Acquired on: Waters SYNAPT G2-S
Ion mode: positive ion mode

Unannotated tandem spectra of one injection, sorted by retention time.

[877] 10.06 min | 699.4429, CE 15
  89.0599 (924)
  382.9105 (311)
  417.2448 (373)
  563.3442 (395)
  630.0908 (349)
  652.1310 (309)
  659.4106 (331)
  661.4111 (560)
  671.6119 (375)
  676.9783 (307)
  685.4175 (300)
  688.8219 (483)
  690.5837 (357)
  690.6100 (305)
  691.2927 (439)
  691.4224 (305)
  693.2394 (316)
  697.9265 (1000)

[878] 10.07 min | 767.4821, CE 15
  413.2531 (64)
  417.2456 (74)
  661.0460 (88)
  677.7334 (89)
  709.0518 (58)
  717.5547 (72)
  735.8472 (59)
  739.1072 (74)
  741.8717 (70)
  746.2975 (60)
  746.4763 (66)
  755.5032 (59)
  756.0719 (118)
  756.1223 (65)
  756.4843 (68)
  758.9726 (63)
  763.8047 (81)
  767.4799 (1000)

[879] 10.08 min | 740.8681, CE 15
  658.2314 (469)
  706.7818 (415)
  713.0399 (413)
  714.1100 (386)
  716.7747 (397)
  720.8177 (423)
  725.6336 (410)
  729.4476 (469)
  729.8557 (490)
  730.0549 (437)
  730.4446 (442)
  732.3002 (501)
  732.3240 (501)
  735.7152 (439)
  739.0674 (472)
  739.1215 (517)
  739.2623 (1000)
  739.2839 (698)

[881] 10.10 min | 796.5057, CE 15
  199.0942 (108)
  452.2899 (116)
  631.4500 (143)
  661.1597 (105)
  703.8448 (124)
  711.4422 (151)
  727.1281 (110)
  730.0520 (104)
  753.0270 (114)
  755.4426 (145)
  757.9749 (120)
  761.6755 (103)
  778.4835 (138)
  782.4857 (126)
  785.4854 (169)
  791.2654 (129)
  796.4960 (1000)
  796.5126 (623)

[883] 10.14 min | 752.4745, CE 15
  89.0594 (143)
  657.6191 (157)
  692.0907 (155)
  712.6440 (280)
  721.4586 (147)
  725.4543 (150)
  725.6792 (150)
  727.1143 (162)
  729.0154 (146)
  729.4438 (152)
  738.4599 (193)
  738.6587 (353)
  739.4583 (158)
  741.2618 (159)
  741.4666 (151)
  748.4648 (152)
  750.4455 (165)
  752.4713 (1000)

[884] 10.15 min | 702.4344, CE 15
  575.3395 (116)
  644.8107 (95)
  654.0085 (106)
  657.6118 (161)
  675.0957 (103)
  683.2799 (101)
  688.4361 (100)
  691.6404 (133)
  691.8139 (102)
  691.8698 (93)
  692.0242 (95)
  692.2341 (304)
  692.4171 (98)
  692.4854 (129)
  692.5857 (97)
  692.7488 (123)
  702.4265 (1000)
  702.4417 (302)

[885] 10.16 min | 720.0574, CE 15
  427.2660 (574)
  476.2953 (788)
  638.3133 (621)
  651.3867 (759)
  668.1105 (682)
  677.5958 (695)
  678.2502 (712)
  680.6153 (600)
  691.4916 (626)
  697.3760 (626)
  697.6962 (893)
  706.2422 (803)
  709.2412 (587)
  709.2668 (582)
  709.4339 (1000)
  709.6366 (807)
  710.0425 (578)
  710.7554 (712)

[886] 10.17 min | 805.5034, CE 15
  133.0842 (94)
  184.0743 (84)
  482.8042 (83)
  532.8323 (91)
  577.3570 (77)
  621.4777 (196)
  737.5854 (133)
  738.4631 (81)
  739.2928 (76)
  745.4700 (104)
  749.4954 (137)
  760.3076 (78)
  787.9756 (85)
  789.4931 (106)
  789.9939 (150)
  795.8524 (87)
  797.1855 (75)
  805.4962 (1000)

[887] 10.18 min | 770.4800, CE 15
  89.0602 (142)
  520.3082 (118)
  531.5255 (96)
  674.0375 (92)
  685.4354 (96)
  685.7570 (92)
  689.1027 (133)
  709.1074 (91)
  712.8344 (95)
  729.0507 (93)
  738.4537 (113)
  743.7947 (215)
  745.9597 (121)
  753.4719 (197)
  757.2464 (226)
  759.6845 (136)
  760.6351 (91)
  770.4800 (1000)

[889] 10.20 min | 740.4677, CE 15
  89.0595 (498)
  637.7322 (450)
  672.5317 (743)
  680.7690 (468)
  692.7710 (643)
  700.7285 (526)
  705.7653 (454)
  714.2703 (581)
  715.4427 (690)
  717.4579 (561)
  717.9496 (508)
  718.1586 (554)
  724.4467 (1000)
  727.2555 (536)
  729.4362 (612)
  730.4665 (471)
  733.9506 (622)
  740.4716 (622)

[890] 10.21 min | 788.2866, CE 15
  184.0748 (1000)
  723.4606 (99)
  745.4644 (125)
  755.6371 (106)
  756.0821 (102)
  760.4597 (131)
  762.9712 (113)
  771.4711 (98)
  771.7278 (116)
  774.2766 (136)
  775.6424 (104)
  776.8593 (199)
  777.9700 (111)
  786.2377 (125)
  786.4838 (99)
  786.5137 (134)
  788.2836 (625)

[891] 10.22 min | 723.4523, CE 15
  89.0602 (494)
  199.0946 (485)
  629.3940 (374)
  643.3915 (341)
  681.3511 (448)
  685.5075 (430)
  688.4313 (387)
  699.2833 (443)
  700.8035 (396)
  708.4332 (433)
  711.9434 (696)
  712.0413 (419)
  712.2595 (401)
  712.4504 (393)
  712.6445 (427)
  715.0400 (349)
  716.4371 (358)
  723.4589 (1000)

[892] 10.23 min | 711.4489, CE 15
  89.0601 (183)
  133.0863 (180)
  306.8672 (137)
  480.2988 (129)
  544.7194 (130)
  593.1185 (149)
  598.3718 (186)
  601.3777 (145)
  614.3783 (157)
  674.4082 (136)
  694.8279 (172)
  694.8510 (146)
  697.2740 (175)
  699.7222 (138)
  700.8243 (187)
  702.3124 (178)
  709.9294 (177)
  711.4481 (1000)

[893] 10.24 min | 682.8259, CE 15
  89.0605 (71)
  133.0842 (79)
  412.3167 (87)
  494.6520 (87)
  548.0029 (83)
  553.6653 (90)
  555.5903 (77)
  577.3526 (87)
  578.6133 (74)
  579.3502 (89)
  607.6317 (85)
  612.7741 (152)
  618.8835 (78)
  621.3812 (73)
  654.6253 (73)
  661.4183 (111)
  676.0837 (110)
  682.8267 (1000)

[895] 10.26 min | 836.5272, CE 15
  401.2444 (103)
  665.4153 (138)
  723.7670 (139)
  757.0980 (91)
  775.6415 (93)
  790.5046 (94)
  793.2420 (91)
  799.6943 (99)
  799.8497 (91)
  803.1040 (102)
  803.2870 (106)
  806.4900 (96)
  807.6779 (112)
  824.8873 (91)
  826.4948 (102)
  830.2560 (91)
  833.7715 (90)
  836.5332 (1000)

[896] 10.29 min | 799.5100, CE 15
  89.0599 (1000)
  133.0857 (752)
  450.2725 (861)
  582.8375 (782)
  652.4530 (664)
  711.8423 (748)
  747.4887 (674)
  770.4742 (880)
  773.6561 (702)
  774.2932 (777)
  775.3074 (718)
  782.8961 (871)
  785.1482 (728)
  785.5107 (698)
  785.6772 (712)
  788.8792 (684)
  796.2968 (772)
  797.9880 (769)

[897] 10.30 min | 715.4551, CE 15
  366.2178 (237)
  414.0019 (277)
  461.2722 (306)
  509.3050 (258)
  542.3323 (249)
  569.3408 (281)
  606.3879 (279)
  633.9490 (372)
  650.0327 (397)
  683.0193 (256)
  684.7036 (281)
  685.6457 (357)
  693.8553 (283)
  698.1270 (260)
  704.9351 (279)
  708.5900 (275)
  710.3010 (262)
  715.4529 (1000)

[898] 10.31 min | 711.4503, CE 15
  177.1105 (223)
  405.7446 (180)
  409.2386 (183)
  505.0493 (180)
  586.1623 (174)
  615.6151 (186)
  669.9526 (276)
  670.7448 (194)
  686.7005 (180)
  694.4255 (344)
  698.2547 (190)
  701.0353 (195)
  702.1006 (375)
  702.1118 (260)
  702.2715 (210)
  702.7643 (252)
  709.9424 (307)
  711.4482 (1000)

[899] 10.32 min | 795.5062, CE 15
  89.0598 (288)
  623.3765 (271)
  679.9166 (273)
  714.1168 (248)
  719.0482 (309)
  739.8306 (316)
  750.2659 (349)
  761.7804 (278)
  765.6414 (301)
  765.9095 (276)
  767.6431 (271)
  767.6879 (258)
  770.4891 (386)
  782.0964 (479)
  782.2513 (261)
  782.4808 (460)
  782.6882 (258)
  795.5092 (1000)

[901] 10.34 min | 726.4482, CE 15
  684.9199 (148)
  694.4348 (140)
  694.6404 (125)
  704.3665 (146)
  712.8314 (132)
  713.2517 (141)
  714.6600 (144)
  714.8553 (206)
  715.0408 (200)
  715.2523 (138)
  715.6387 (246)
  716.7738 (226)
  716.7942 (219)
  717.0099 (143)
  717.7823 (130)
  723.8752 (134)
  726.4415 (688)
  726.4580 (1000)

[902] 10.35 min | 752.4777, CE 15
  461.2773 (325)
  560.3468 (244)
  577.3588 (242)
  585.6109 (319)
  656.6102 (267)
  668.4225 (256)
  724.4474 (546)
  727.4527 (246)
  729.4337 (285)
  734.4417 (271)
  739.0471 (315)
  741.4186 (279)
  741.4561 (414)
  742.0555 (238)
  743.8058 (277)
  743.9543 (392)
  750.6437 (386)
  752.4777 (1000)

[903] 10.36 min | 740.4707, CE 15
  284.1691 (421)
  621.3767 (425)
  646.8943 (470)
  687.6649 (439)
  697.4810 (713)
  704.4352 (671)
  706.2435 (730)
  709.2744 (484)
  710.6682 (435)
  713.8848 (516)
  718.4780 (463)
  722.3862 (498)
  727.0469 (481)
  733.3124 (460)
  738.8024 (758)
  738.9595 (450)
  740.4611 (1000)
  740.4772 (719)

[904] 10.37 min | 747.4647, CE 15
  473.2797 (90)
  493.7002 (74)
  581.1659 (74)
  623.8945 (71)
  635.3943 (66)
  650.8981 (95)
  697.5909 (78)
  698.5551 (95)
  702.4227 (76)
  712.4458 (81)
  715.2668 (66)
  715.6502 (70)
  723.6530 (96)
  724.1620 (79)
  733.2558 (85)
  734.7788 (74)
  735.2610 (86)
  747.4604 (1000)

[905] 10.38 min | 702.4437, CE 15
  89.0599 (701)
  199.0902 (594)
  395.9159 (607)
  457.0280 (616)
  485.7987 (661)
  528.1118 (589)
  605.2076 (505)
  653.1249 (643)
  655.4003 (496)
  663.7278 (567)
  674.5331 (616)
  681.0847 (670)
  684.6896 (1000)
  691.4229 (633)
  692.4131 (585)
  692.7556 (665)
  699.7542 (554)
  702.4474 (618)

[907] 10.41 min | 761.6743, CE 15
  89.0611 (62)
  184.0735 (306)
  283.1874 (60)
  490.0504 (52)
  671.9628 (62)
  687.9940 (55)
  688.7709 (70)
  709.6052 (69)
  715.8004 (71)
  727.4302 (66)
  732.6078 (60)
  740.9590 (61)
  742.2021 (65)
  744.4742 (64)
  750.8004 (93)
  754.8749 (63)
  759.8661 (99)
  761.6770 (1000)

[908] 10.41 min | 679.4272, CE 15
  363.8152 (550)
  456.2882 (445)
  523.9155 (1000)
  526.3241 (473)
  629.6249 (459)
  647.4373 (663)
  647.8088 (504)
  648.1363 (686)
  653.3985 (563)
  654.0524 (895)
  658.5582 (495)
  666.2264 (518)
  668.0085 (536)
  668.4225 (491)
  668.6993 (472)
  676.7532 (445)
  677.6214 (436)
  679.4335 (508)

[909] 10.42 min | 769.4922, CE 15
  89.0597 (474)
  133.0862 (651)
  645.3998 (444)
  651.3955 (415)
  661.1757 (579)
  726.9102 (697)
  729.4413 (441)
  732.4421 (484)
  743.6166 (467)
  745.0485 (1000)
  755.9346 (559)
  756.0697 (562)
  756.2602 (622)
  758.3015 (457)
  758.7973 (543)
  759.2894 (612)
  767.8128 (475)
  769.4998 (773)

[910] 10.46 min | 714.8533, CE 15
  403.2482 (89)
  431.2569 (90)
  591.3803 (110)
  673.2395 (88)
  676.6318 (93)
  677.2186 (96)
  683.3826 (91)
  684.9241 (155)
  699.5975 (103)
  700.6360 (107)
  701.3063 (135)
  701.9350 (90)
  703.4394 (116)
  704.4429 (95)
  706.9368 (103)
  707.2672 (130)
  714.8430 (1000)
  714.8608 (387)

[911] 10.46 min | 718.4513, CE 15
  493.5000 (172)
  522.8289 (186)
  572.5529 (150)
  573.3467 (143)
  596.8716 (242)
  617.3676 (161)
  665.4084 (141)
  665.8969 (140)
  671.7092 (183)
  679.9403 (141)
  695.7495 (267)
  706.0345 (266)
  706.2364 (277)
  706.6218 (150)
  707.0992 (191)
  707.2678 (223)
  715.1047 (152)
  718.4444 (1000)

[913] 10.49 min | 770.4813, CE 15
  473.5230 (124)
  662.0460 (98)
  672.9184 (98)
  735.8555 (111)
  738.9627 (155)
  741.0660 (104)
  743.6400 (97)
  752.6724 (120)
  755.8149 (160)
  755.9074 (93)
  756.2327 (113)
  758.1332 (236)
  759.0708 (120)
  759.8550 (132)
  760.8004 (146)
  761.2496 (103)
  761.4961 (101)
  770.4836 (1000)

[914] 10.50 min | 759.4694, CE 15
  86.0966 (86)
  124.9988 (76)
  125.0032 (35)
  184.0735 (1000)
  185.0763 (59)
  744.8542 (58)
  745.4755 (47)
  747.0605 (36)
  748.2620 (34)
  751.2592 (37)
  759.4620 (127)

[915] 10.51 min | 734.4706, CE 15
  184.0739 (215)
  446.1702 (206)
  458.7753 (195)
  635.4063 (204)
  677.6791 (345)
  703.8189 (331)
  708.9278 (216)
  718.0583 (354)
  718.2629 (297)
  719.4448 (353)
  719.7098 (312)
  720.8635 (233)
  722.2568 (213)
  724.1125 (304)
  724.2764 (272)
  724.4444 (301)
  724.7731 (208)
  734.4746 (1000)

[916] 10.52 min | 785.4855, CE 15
  86.0974 (52)
  125.0003 (68)
  184.0732 (1000)
  387.2404 (52)
  532.0811 (52)
  680.4384 (63)
  721.4497 (110)
  746.1334 (62)
  750.6533 (66)
  771.2369 (51)
  771.4865 (55)
  772.0671 (51)
  773.4948 (59)
  773.6872 (52)
  774.9847 (60)
  776.8962 (56)
  782.7699 (50)
  785.4863 (933)

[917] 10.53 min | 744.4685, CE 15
  401.2491 (105)
  466.2943 (121)
  483.8086 (117)
  491.3081 (189)
  498.5533 (115)
  575.1870 (150)
  647.1343 (105)
  682.7886 (131)
  706.0438 (171)
  724.5023 (108)
  729.8530 (168)
  732.8548 (108)
  733.4520 (250)
  735.9536 (127)
  742.8597 (108)
  742.8818 (151)
  744.4592 (1000)
  744.4765 (973)

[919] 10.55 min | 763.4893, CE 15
  184.0731 (861)
  431.2551 (571)
  442.5109 (581)
  450.6968 (557)
  598.8782 (627)
  648.9796 (659)
  708.0518 (548)
  712.1460 (710)
  716.4448 (702)
  727.4526 (585)
  731.2274 (1000)
  735.9549 (645)
  736.8070 (793)
  736.8633 (576)
  741.7906 (770)
  750.4680 (692)
  755.4441 (816)
  763.4903 (765)

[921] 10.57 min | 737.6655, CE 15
  89.0601 (363)
  506.2973 (372)
  581.4750 (363)
  600.9032 (369)
  673.1769 (366)
  707.0864 (357)
  709.4346 (344)
  710.1459 (427)
  711.7695 (375)
  712.4438 (485)
  713.0399 (341)
  714.1403 (523)
  718.9509 (546)
  723.6404 (348)
  728.3283 (460)
  735.6694 (1000)
  736.0489 (741)
  737.6700 (573)

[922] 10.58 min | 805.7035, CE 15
  145.1231 (96)
  335.2043 (128)
  499.3091 (82)
  587.1108 (94)
  762.7134 (80)
  768.6899 (110)
  777.6398 (110)
  779.9841 (94)
  791.1000 (132)
  793.6752 (75)
  793.6914 (84)
  794.1248 (110)
  796.6979 (79)
  799.0740 (135)
  801.5221 (92)
  803.9124 (77)
  803.9976 (145)
  805.7051 (1000)

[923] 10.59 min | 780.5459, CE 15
  184.0725 (62)
  575.5006 (148)
  575.5118 (67)
  597.4791 (527)
  598.4769 (137)
  598.4902 (182)
  599.4910 (101)
  606.1349 (61)
  721.4724 (574)
  722.4741 (210)
  746.3891 (59)
  747.2740 (93)
  755.4694 (64)
  758.6218 (59)
  764.6741 (74)
  767.9800 (61)
  776.6770 (65)
  780.5450 (1000)

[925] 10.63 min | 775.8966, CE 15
  115.1111 (143)
  506.9147 (139)
  702.3118 (164)
  733.7236 (163)
  733.9446 (158)
  733.9724 (157)
  736.4532 (165)
  746.4904 (216)
  749.8088 (142)
  753.4667 (182)
  756.3100 (167)
  758.8820 (149)
  762.0776 (187)
  763.6898 (209)
  764.4839 (151)
  768.1910 (213)
  772.9410 (154)
  775.8951 (1000)

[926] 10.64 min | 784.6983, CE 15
  184.0731 (1000)
  330.3667 (103)
  717.4599 (100)
  739.0584 (106)
  741.8611 (80)
  754.4610 (132)
  755.8052 (174)
  757.8893 (80)
  758.4332 (97)
  759.0125 (96)
  770.3241 (95)
  771.0866 (132)
  774.2906 (92)
  775.3082 (95)
  775.4879 (174)
  776.9623 (102)
  777.3282 (190)
  784.6926 (759)

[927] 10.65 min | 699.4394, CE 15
  463.7817 (625)
  568.9450 (722)
  583.0492 (407)
  611.3767 (437)
  622.0570 (457)
  622.2238 (554)
  638.7283 (600)
  651.1933 (437)
  658.7461 (504)
  663.1331 (794)
  678.4948 (437)
  683.5594 (474)
  685.6251 (441)
  687.1068 (416)
  687.2658 (485)
  688.8381 (416)
  690.4279 (429)
  699.4436 (1000)

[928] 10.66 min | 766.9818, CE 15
  600.8582 (557)
  656.2749 (657)
  682.4399 (652)
  699.2750 (521)
  726.9626 (648)
  733.0569 (557)
  735.2643 (606)
  742.4539 (530)
  743.3035 (783)
  749.2260 (657)
  752.8700 (581)
  755.4629 (852)
  755.6638 (878)
  755.8774 (1000)
  755.9073 (536)
  756.1339 (861)
  756.6226 (557)
  756.6588 (516)

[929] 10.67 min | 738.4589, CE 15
  89.0601 (82)
  507.8104 (64)
  517.3326 (61)
  607.1959 (80)
  697.0995 (88)
  702.8040 (61)
  714.1385 (82)
  714.4274 (95)
  717.1008 (88)
  723.6597 (63)
  725.4317 (68)
  726.7625 (79)
  728.5992 (68)
  728.7809 (76)
  728.9788 (83)
  729.1082 (73)
  731.1472 (64)
  738.4591 (1000)

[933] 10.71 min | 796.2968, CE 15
  420.0021 (375)
  498.1423 (362)
  627.2341 (340)
  632.0565 (350)
  671.9309 (418)
  737.4431 (1000)
  738.4553 (452)
  756.9894 (332)
  760.2245 (405)
  767.6818 (306)
  781.4911 (362)
  784.8999 (427)
  785.3204 (560)
  785.4914 (932)
  785.5151 (520)
  787.4952 (325)
  794.6760 (712)
  794.7055 (360)

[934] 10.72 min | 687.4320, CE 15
  299.1860 (290)
  495.4903 (220)
  516.3014 (222)
  591.4756 (265)
  596.3651 (315)
  608.6849 (240)
  626.8743 (315)
  630.0080 (262)
  632.6444 (267)
  639.3771 (267)
  655.9031 (295)
  657.9198 (282)
  663.4138 (347)
  665.5046 (292)
  671.0218 (370)
  674.0105 (305)
  677.8574 (352)
  687.4306 (1000)

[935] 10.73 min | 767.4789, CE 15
  193.8574 (49)
  213.1078 (46)
  512.3192 (47)
  738.4805 (47)
  739.6100 (50)
  743.4509 (37)
  743.7761 (47)
  745.4618 (62)
  748.6243 (66)
  752.8098 (45)
  754.4716 (40)
  756.1298 (45)
  756.2904 (56)
  759.1398 (62)
  764.1266 (49)
  765.8030 (53)
  765.8716 (97)
  767.4808 (1000)

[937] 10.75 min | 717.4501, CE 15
  653.2292 (138)
  654.0711 (166)
  683.6281 (164)
  687.5881 (193)
  688.7003 (160)
  689.6124 (222)
  691.4388 (130)
  695.0952 (151)
  696.6033 (181)
  697.0967 (146)
  701.0117 (153)
  703.4737 (193)
  703.6179 (128)
  704.0508 (149)
  707.2750 (185)
  709.4381 (282)
  712.0087 (138)
  717.4503 (1000)

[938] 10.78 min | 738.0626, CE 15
  89.0613 (80)
  417.2446 (62)
  583.3494 (84)
  622.1934 (90)
  640.7446 (79)
  644.4070 (66)
  680.0329 (75)
  680.8024 (62)
  699.4288 (70)
  708.7863 (75)
  708.8453 (62)
  723.2083 (92)
  724.4608 (73)
  726.1138 (69)
  726.2405 (70)
  726.8576 (83)
  730.8767 (80)
  738.0692 (1000)

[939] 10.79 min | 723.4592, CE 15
  382.9005 (171)
  462.7205 (131)
  561.1473 (148)
  594.6602 (135)
  637.0546 (125)
  659.9980 (149)
  685.0973 (167)
  697.2740 (120)
  705.0061 (133)
  705.4264 (190)
  706.6035 (129)
  708.6999 (119)
  709.0437 (229)
  709.2485 (213)
  711.7797 (130)
  711.9255 (270)
  713.7915 (162)
  723.4510 (1000)

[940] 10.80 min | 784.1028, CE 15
  184.0737 (1000)
  247.1370 (207)
  563.6766 (228)
  663.9260 (215)
  710.6386 (162)
  734.1285 (319)
  746.8501 (198)
  747.2738 (203)
  748.8190 (167)
  749.8906 (170)
  756.2239 (199)
  759.6859 (179)
  761.1454 (164)
  763.2743 (176)
  763.6730 (170)
  770.6829 (274)
  773.4895 (234)
  782.5060 (199)

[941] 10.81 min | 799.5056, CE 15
  542.5717 (166)
  601.3672 (172)
  606.8795 (257)
  670.9306 (205)
  738.0538 (165)
  739.4459 (200)
  758.1411 (365)
  763.0148 (219)
  767.4785 (177)
  770.6400 (193)
  776.6037 (182)
  784.8921 (515)
  785.4753 (251)
  787.6052 (177)
  787.8209 (170)
  789.6639 (227)
  790.2471 (205)
  799.5062 (1000)

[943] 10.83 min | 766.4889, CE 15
  89.0592 (673)
  697.0930 (733)
  713.9400 (685)
  718.0718 (752)
  721.3109 (842)
  727.1929 (915)
  728.7924 (691)
  734.3468 (794)
  739.1272 (1000)
  744.1404 (776)
  746.3399 (673)
  747.6123 (733)
  748.9129 (788)
  752.6956 (691)
  752.9677 (685)
  755.4160 (703)
  756.0458 (783)
  764.6953 (770)

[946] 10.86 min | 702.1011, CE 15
  388.2440 (252)
  396.2408 (228)
  418.2671 (419)
  495.1114 (302)
  521.9190 (244)
  559.1196 (239)
  574.8087 (260)
  586.7083 (374)
  586.9536 (326)
  589.0120 (294)
  654.7255 (297)
  660.3845 (279)
  664.1220 (361)
  689.2263 (353)
  694.7073 (265)
  694.8655 (268)
  697.4404 (239)
  702.1039 (1000)

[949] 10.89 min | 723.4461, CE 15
  377.2275 (330)
  402.8743 (262)
  490.4505 (824)
  509.3362 (309)
  660.5686 (259)
  673.4158 (285)
  688.2531 (256)
  691.7723 (289)
  692.5198 (292)
  707.4473 (295)
  708.8591 (398)
  712.2369 (468)
  712.6267 (559)
  716.4465 (415)
  718.0105 (309)
  719.0275 (314)
  720.9588 (379)
  723.4434 (1000)

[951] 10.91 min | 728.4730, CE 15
  431.2649 (626)
  473.9342 (638)
  480.2910 (851)
  527.5155 (613)
  552.5788 (806)
  578.2182 (651)
  599.0331 (787)
  615.5171 (845)
  624.7916 (716)
  656.0030 (754)
  673.2017 (613)
  677.9149 (729)
  701.7840 (613)
  704.5936 (613)
  705.2078 (716)
  714.2087 (617)
  716.7753 (742)
  720.1758 (1000)

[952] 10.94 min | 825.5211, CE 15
  485.9638 (94)
  621.6234 (102)
  772.4797 (96)
  781.4241 (112)
  787.8934 (97)
  791.1046 (92)
  794.2733 (239)
  794.3051 (118)
  797.4888 (136)
  799.9125 (135)
  800.4163 (86)
  800.6065 (86)
  810.5066 (104)
  814.6993 (87)
  818.3273 (107)
  822.5220 (95)
  823.8391 (94)
  825.5240 (1000)

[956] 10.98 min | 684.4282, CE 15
  227.8794 (576)
  435.9307 (560)
  525.9236 (615)
  602.3850 (505)
  626.0535 (620)
  629.0441 (527)
  638.3888 (521)
  652.9379 (554)
  654.2010 (763)
  660.0800 (534)
  660.5743 (670)
  663.4174 (558)
  673.6209 (873)
  675.5777 (697)
  676.7689 (505)
  677.9258 (499)
  681.4251 (559)
  684.4364 (1000)

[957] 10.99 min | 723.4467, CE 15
  215.1316 (150)
  368.2288 (106)
  537.3364 (128)
  552.0388 (103)
  606.0372 (124)
  620.3576 (152)
  652.6212 (103)
  684.7599 (113)
  699.5287 (110)
  705.3047 (159)
  709.8424 (131)
  711.6130 (203)
  711.6543 (130)
  711.9359 (108)
  712.0471 (154)
  714.4322 (170)
  721.8974 (159)
  723.4528 (1000)

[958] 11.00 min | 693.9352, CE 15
  89.0602 (1000)
  325.1930 (506)
  381.9030 (513)
  450.9436 (553)
  612.0352 (655)
  616.7048 (628)
  632.0756 (513)
  654.1980 (790)
  658.0712 (736)
  660.4188 (540)
  667.0569 (655)
  673.7723 (574)
  682.2234 (588)
  682.4490 (864)
  683.6203 (844)
  684.4348 (736)
  684.7114 (668)
  684.7542 (704)

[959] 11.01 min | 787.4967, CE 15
  184.0723 (1000)
  545.3434 (230)
  715.4468 (265)
  728.6428 (214)
  739.0634 (230)
  752.8821 (206)
  753.2770 (293)
  762.0490 (210)
  762.4868 (230)
  764.8207 (257)
  769.8091 (249)
  771.4895 (233)
  772.9810 (269)
  774.6862 (200)
  777.6516 (243)
  778.8223 (295)
  779.1181 (311)
  787.4968 (739)
